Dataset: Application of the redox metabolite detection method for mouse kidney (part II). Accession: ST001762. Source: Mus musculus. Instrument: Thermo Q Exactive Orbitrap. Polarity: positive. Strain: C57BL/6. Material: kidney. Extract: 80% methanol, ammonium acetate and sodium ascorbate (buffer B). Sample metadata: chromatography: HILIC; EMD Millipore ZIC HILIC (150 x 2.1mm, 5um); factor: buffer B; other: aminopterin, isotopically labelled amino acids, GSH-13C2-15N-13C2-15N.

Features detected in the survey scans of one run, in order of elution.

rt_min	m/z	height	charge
2.91	229.081	1.3e5	-
2.93	158.081	3.4e5	-
2.93	134.081	1.9e5	-
2.93	171.076	1.8e5	-
2.93	237.123	1.4e5	-
2.93	369.351	1.3e5	-
2.93	408.273	1.3e5	-
2.93	188.164	1.3e5	-
2.96	298.096	6.8e5	-
2.96	204.069	4.8e5	-
2.96	188.055	4.4e5	-
2.96	248.185	3.2e5	-
2.96	206.066	2.2e5	-
2.96	412.321	2.2e5	-
2.96	282.118	2.1e5	-
2.96	256.073	1.8e5	-
2.96	227.055	1.4e5	-
2.96	155.118	1.3e5	-
2.96	206.138	1.1e5	-
2.98	148.042	2.6e5	-
2.98	186.149	2.2e5	-
2.98	198.076	2.0e5	-
2.98	304.139	1.6e5	-
2.98	230.102	1.4e5	-
2.98	259.201	1.3e5	-
3.01	436.160	2.7e5	-
3.01	105.033	2.5e5	-
3.01	116.071	2.4e5	-
3.01	144.102	2.4e5	-
3.01	275.105	2.2e5	-
3.01	247.107	2.0e5	-
3.01	185.117	1.5e5	-
3.01	230.066	1.4e5	-
3.01	248.112	1.1e5	-
3.03	221.102	7.1e5	-
3.03	159.029	6.0e5	-
3.03	190.050	2.3e5	-
3.03	275.160	1.8e5	-
3.03	416.373	1.4e5	-
3.03	322.295	1.1e5	-
3.03	569.343	1.1e5	-
3.06	176.055	5.5e5	-
3.06	169.097	3.5e5	-
3.06	338.181	3.3e5	-
3.06	192.069	2.5e5	-
3.06	233.059	2.0e5	-
3.06	343.136	2.0e5	-
3.06	296.098	1.6e5	-
3.06	403.232	1.0e5	-
3.06	277.118	9.3e4	-
3.08	127.112	7.6e5	-
3.08	191.066	4.7e5	-
3.08	245.149	3.3e5	-
3.08	167.107	3.0e5	-
3.08	130.050	2.1e5	-
3.08	433.127	2.0e5	-
3.08	118.086	1.7e5	-
3.08	304.175	1.6e5	-
3.08	184.181	1.2e5	-
3.08	215.158	9.7e4	-
3.10	304.211	3.1e5	-
3.10	159.040	2.7e5	-
3.10	252.089	2.7e5	-
3.10	169.061	1.7e5	-
3.10	203.128	1.6e5	-
3.10	155.107	1.5e5	-
3.10	349.124	1.4e5	-
3.10	218.139	1.2e5	-
3.10	267.118	9.1e4	-
3.13	517.429	2.7e5	-
3.13	258.170	1.2e5	-
3.13	78.286	9.8e4	-
3.15	123.018	2.6e5	-
3.15	492.405	1.5e5	-
3.15	188.128	1.5e5	-
3.15	260.149	1.3e5	-
3.15	97.991	1.2e5	-
3.18	432.123	8.9e5	-
3.18	90.055	6.1e5	-
3.18	203.139	5.4e5	-
3.18	123.091	3.5e5	-
3.18	170.118	3.0e5	-
3.18	233.186	2.8e5	-
3.18	304.300	2.3e5	-
3.18	224.078	2.2e5	-
3.18	307.222	2.1e5	-
3.18	228.087	1.6e5	-
3.18	201.087	1.5e5	-
3.18	262.092	1.4e5	-
3.18	425.159	1.2e5	-
3.18	257.094	1.2e5	-
3.18	169.133	1.2e5	-
3.18	131.162	1.1e5	-
3.18	328.011	9.5e4	-
3.18	167.093	9.0e4	-
3.20	253.191	5.8e5	-
3.20	238.020	5.7e5	-
3.20	262.164	4.7e5	-
3.20	79.042	3.1e5	-
3.20	271.590	2.5e5	-
3.20	80.049	2.4e5	-
3.20	157.061	2.3e5	-
3.20	178.053	2.2e5	-
3.20	229.064	1.6e5	-
3.20	186.112	1.5e5	-
3.20	89.060	1.5e5	-
3.20	285.200	1.3e5	-
3.20	149.117	1.1e5	-
3.20	185.056	1.0e5	-
3.23	136.039	4.8e5	-
3.23	542.174	2.1e5	-
3.23	141.102	1.8e5	-
3.23	291.064	1.7e5	-
3.23	291.118	1.5e5	-
3.23	489.398	1.1e5	-
3.23	235.119	1.0e5	-
3.23	454.156	9.2e4	-
3.23	294.227	9.0e4	-
3.23	175.048	9.0e4	-
3.23	371.315	8.8e4	-
3.25	244.154	5.3e5	-
3.25	154.050	5.1e5	-
3.25	131.016	2.4e5	-
3.25	134.045	2.4e5	-
3.25	420.042	2.2e5	-
3.25	124.097	2.0e5	-
3.25	403.233	1.7e5	-
3.25	312.120	1.5e5	-
3.25	76.039	1.1e5	-
3.25	193.144	1.0e5	-
3.25	86.060	1.0e5	-
3.25	184.073	8.2e4	-
3.28	545.461	2.1e5	-
3.28	340.394	1.9e5	-
3.28	107.070	1.5e5	-
3.28	336.122	1.5e5	-
3.28	452.268	1.0e5	-
3.28	449.367	1.0e5	-
3.30	120.066	1.0e6	-
3.30	146.081	9.4e5	-
3.30	516.426	7.2e5	-
3.30	234.097	4.8e5	-
3.30	252.099	2.1e5	-
3.30	246.097	1.7e5	-
3.30	326.207	1.5e5	-
3.30	264.107	1.4e5	-
3.30	236.998	1.3e5	-
3.30	930.847	1.3e5	-
3.30	113.060	1.2e5	-
3.30	384.195	1.2e5	-
3.30	216.087	1.0e5	-
3.30	261.242	1.0e5	-
3.30	737.579	9.8e4	-
3.30	332.218	9.6e4	-
3.30	444.163	8.1e4	-
3.30	234.134	8.1e4	-
3.33	302.196	6.8e5	-
3.33	268.201	2.6e5	-
3.33	220.137	2.6e5	-
3.33	250.080	2.1e5	-
3.33	392.288	1.4e5	-
3.35	144.065	5.7e5	-
3.35	451.265	3.4e5	-
3.35	360.128	2.3e5	-
3.35	428.189	1.6e5	-
3.35	204.123	1.4e5	-
3.35	850.785	1.3e5	-
3.35	177.106	1.3e5	-
3.35	748.527	1.1e5	-
3.35	461.181	1.1e5	-
3.35	144.138	1.0e5	-
3.35	249.090	9.8e4	-
3.35	532.385	9.5e4	-
3.35	368.228	9.2e4	-
3.35	573.492	8.9e4	-
3.35	779.577	8.7e4	-
3.35	235.913	8.4e4	-
3.35	121.966	7.7e4	-
3.38	161.092	8.8e5	-
3.38	136.062	7.6e5	-
3.38	544.457	4.9e5	-
3.38	263.102	3.1e5	-
3.38	354.067	2.4e5	-
3.38	902.817	1.9e5	-
3.38	239.149	1.1e5	-
3.38	330.008	1.0e5	-
3.38	153.091	7.8e4	-
3.40	188.092	5.6e5	-
3.40	251.090	5.3e5	-
3.40	206.048	4.7e5	-
3.40	141.066	3.7e5	-
3.40	130.065	2.6e5	-
3.40	524.234	1.9e5	-
3.40	315.071	1.5e5	-
3.40	269.149	1.2e5	-
3.40	154.086	1.1e5	-
3.40	437.346	9.6e4	-
3.40	247.166	8.6e4	-
3.40	314.196	8.4e4	-
3.42	250.088	3.5e5	-
3.42	281.149	2.4e5	-
3.42	147.076	1.4e5	-
3.42	160.043	1.2e5	-
3.42	287.160	8.5e4	-
3.42	267.050	8.0e4	-
3.42	354.285	6.9e4	-
3.45	372.066	1.6e5	-
3.45	128.953	1.4e5	-
3.45	115.050	1.2e5	-
3.45	193.108	1.0e5	-
3.47	195.076	1.3e5	-
3.47	253.118	1.2e5	-
3.47	259.165	1.0e5	-
3.47	905.835	9.6e4	-
3.47	398.167	9.1e4	-
3.47	333.148	7.2e4	-
3.47	151.012	7.0e4	-
3.47	576.411	6.5e4	-
3.50	229.154	1.6e5	-
3.50	191.121	1.6e5	-
3.50	172.170	8.5e4	-
3.52	299.095	4.2e5	-
3.52	233.149	4.1e5	-
3.52	266.138	2.8e5	-
3.52	178.123	2.6e5	-
3.52	240.106	2.3e5	-
3.52	150.058	2.3e5	-
3.52	168.087	1.6e5	-
3.52	143.107	1.5e5	-
3.52	277.015	1.5e5	-
3.52	250.088	1.3e5	-
3.52	260.076	1.2e5	-
3.52	359.131	1.1e5	-
3.52	171.100	8.2e4	-
3.52	226.090	7.7e4	-
3.52	396.186	7.1e4	-
3.55	272.060	6.1e5	-
3.55	319.139	4.7e5	-
3.55	194.084	4.5e5	-
3.55	173.042	2.8e5	-
3.55	133.050	2.8e5	-
3.55	325.129	2.3e5	-
3.55	203.066	2.1e5	-
3.55	119.034	1.6e5	-
3.55	457.134	1.4e5	-
3.55	125.096	1.4e5	-
3.55	288.180	1.3e5	-
3.55	374.228	1.2e5	-
3.55	193.087	8.4e4	-
3.55	145.985	7.4e4	-
3.55	309.099	7.1e4	-
3.55	180.110	6.7e4	-
3.57	326.125	1.0e6	1
3.57	353.160	8.3e5	-
3.57	240.091	1.5e5	-
3.57	430.099	1.4e5	-
3.57	251.000	8.2e4	-
3.60	382.188	1.5e5	-
3.60	342.134	1.3e5	-
3.60	416.111	1.1e5	-
3.62	343.130	5.3e5	1
3.62	151.061	4.1e5	-
3.62	208.082	3.7e5	-
3.62	458.130	3.3e5	-
3.62	271.063	1.5e5	-
3.62	320.142	9.1e4	-
3.62	684.202	7.2e4	-
3.62	176.055	6.7e4	-
3.62	179.048	6.7e4	-
3.62	358.980	6.5e4	-
3.65	265.121	7.5e5	-
3.65	413.138	5.7e5	1
3.65	188.055	5.4e5	-
3.65	160.133	4.8e5	-
3.65	231.134	4.6e5	-
3.65	248.124	2.7e5	-
3.65	246.961	2.2e5	-
3.65	242.113	1.9e5	-
3.65	351.170	1.9e5	-
3.65	187.071	1.9e5	-
3.65	149.071	1.5e5	-
3.65	206.085	1.2e5	-
3.65	253.139	1.1e5	-
3.65	208.064	9.5e4	-
3.65	488.358	7.5e4	-
3.65	303.077	6.7e4	-
3.65	269.116	6.6e4	-
3.67	167.081	4.5e5	-
3.67	204.032	2.4e5	-
3.67	287.103	1.4e5	-
3.67	171.100	9.0e4	-
3.67	247.166	7.9e4	-
3.67	262.092	7.8e4	-
3.67	204.050	6.5e4	-
3.70	222.079	2.4e5	-
3.70	306.111	2.3e5	-
3.70	231.080	1.6e5	-
3.70	298.149	1.4e5	-
3.70	222.097	1.4e5	-
3.70	240.035	1.3e5	-
3.70	114.128	1.3e5	-
3.70	186.089	9.3e4	-
3.70	706.538	8.9e4	-
3.70	731.170	8.2e4	-
3.70	706.586	7.0e4	-
3.70	115.123	6.8e4	-
3.72	142.086	7.2e5	-
3.72	169.061	4.0e5	-
3.72	230.987	4.0e5	-
3.72	286.103	3.6e5	-
3.72	154.061	2.8e5	-
3.72	121.051	2.2e5	-
3.72	382.207	2.0e5	-
3.72	255.134	1.3e5	-
3.72	266.125	1.3e5	-
3.72	209.102	9.4e4	-
3.72	174.076	8.7e4	-
3.72	217.064	6.3e4	-
3.75	95.060	1.4e5	-
3.75	848.769	8.1e4	-
3.75	139.123	7.8e4	-
3.75	235.074	7.4e4	-
3.75	115.964	6.7e4	-
3.77	267.137	1.7e5	-
3.77	876.801	1.6e5	-
3.77	232.138	1.4e5	-
3.77	221.096	1.3e5	-
3.77	265.085	8.2e4	-
3.77	931.850	6.6e4	-
3.79	377.145	9.6e5	1
3.79	297.144	7.9e5	-
3.79	168.065	2.0e5	-
3.79	269.161	1.8e5	-
3.79	254.186	1.4e5	-
3.79	127.087	1.1e5	-
3.79	181.053	7.7e4	-
3.82	150.076	2.0e5	-
3.82	399.127	1.2e5	-
3.82	318.227	1.1e5	-
3.82	332.207	1.0e5	-
3.82	285.093	8.7e4	-
3.82	226.111	7.7e4	-
3.82	304.132	7.3e4	-
3.84	134.060	2.6e5	-
3.84	274.139	1.6e5	-
3.84	440.140	1.0e5	-
3.84	200.184	7.7e4	-
3.84	174.112	6.4e4	-
3.87	128.071	3.8e5	-
3.87	319.197	1.8e5	-
3.87	222.043	1.5e5	-
3.87	310.164	9.7e4	-
3.87	157.122	6.6e4	-
3.87	250.086	6.5e4	-
3.89	212.103	7.7e5	1
3.89	240.101	7.2e5	1
3.89	124.087	4.4e5	-
3.89	261.144	4.0e5	-
3.89	283.103	3.2e5	-
3.89	118.123	2.4e5	-
3.89	233.151	2.4e5	-
3.89	146.081	2.2e5	-
3.89	85.028	1.4e5	-
3.89	272.070	1.4e5	-
3.89	170.081	1.0e5	-
3.89	461.254	9.9e4	-
3.89	173.081	9.3e4	-
3.89	348.238	9.1e4	-
3.89	812.672	8.1e4	-
3.89	162.058	7.6e4	-
3.89	159.149	6.9e4	-
3.92	488.395	3.5e5	-
3.92	306.202	1.7e5	-
3.92	241.093	1.1e5	-
3.92	431.384	8.3e4	-
3.92	71.049	7.7e4	-
3.92	213.160	6.7e4	-
3.94	312.130	2.3e5	-
3.94	235.165	1.1e5	-
3.94	162.022	8.3e4	-
3.94	357.213	7.7e4	-
3.97	730.167	2.2e5	-
3.97	158.081	1.7e5	-
3.97	274.975	1.1e5	-
3.97	211.105	8.3e4	-
3.97	162.099	8.3e4	-
3.99	253.093	3.1e5	-
3.99	127.050	1.0e5	-
3.99	282.221	8.7e4	-
3.99	300.192	7.9e4	-
4.02	219.134	5.1e5	-
4.02	248.076	1.1e5	-
4.02	347.039	1.1e5	-
4.02	243.097	1.1e5	-
4.02	526.250	1.1e5	-
4.02	250.986	9.3e4	-
4.02	221.003	8.5e4	-
4.02	234.061	6.9e4	-
4.02	238.112	6.8e4	-
4.02	262.165	6.8e4	-
